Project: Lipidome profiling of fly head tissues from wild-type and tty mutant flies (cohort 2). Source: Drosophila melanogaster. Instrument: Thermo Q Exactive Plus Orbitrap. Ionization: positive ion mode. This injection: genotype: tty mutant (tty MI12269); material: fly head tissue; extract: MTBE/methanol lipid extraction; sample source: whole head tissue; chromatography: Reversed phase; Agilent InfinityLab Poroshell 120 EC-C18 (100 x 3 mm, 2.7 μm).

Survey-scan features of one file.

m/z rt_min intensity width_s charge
336.325 9.42 4.2e5 16 1
520.289 9.42 3.7e5 4 2
326.268 9.42 2.6e5 18 -
518.822 9.42 2.3e5 6 -
578.329 9.42 2.1e5 10 -
372.216 9.42 1.6e5 8 -
355.189 9.42 1.3e5 9 -
393.285 9.42 1.1e5 24 -
601.335 9.43 6.5e5 13 -
571.392 9.43 1.6e5 4 -
363.310 9.43 1.3e5 14 -
369.383 9.43 1.2e5 13 -
616.288 9.43 1.2e5 5 -
906.597 9.43 1.1e5 7 -
676.309 9.44 1.1e5 11 -
355.224 9.44 1.1e5 11 -
603.298 9.45 1.6e5 8 -
602.338 9.46 2.3e5 8 -
536.293 9.46 2.3e5 14 -
333.242 9.46 1.3e5 8 -
457.312 9.46 1.1e5 21 -
408.344 9.47 8.1e5 15 -
583.323 9.47 7.7e5 13 1
526.430 9.47 7.4e5 15 1
554.425 9.47 4.8e5 12 -
327.229 9.47 3.7e5 6 1
385.292 9.47 2.6e5 12 -
441.281 9.47 2.0e5 12 -
377.171 9.47 1.7e5 11 -
441.264 9.47 1.2e5 15 -
529.334 9.47 1.1e5 5 -
594.307 9.47 4.5e5 10 1
307.224 9.47 3.7e5 19 -
338.967 9.47 1.3e5 20 -
975.540 9.47 1.2e5 5 -
376.159 9.48 1.3e5 7 -
353.264 9.48 1.2e5 16 -
499.347 9.49 6.3e5 13 -
386.362 9.49 3.4e5 18 -
555.387 9.49 3.2e5 13 -
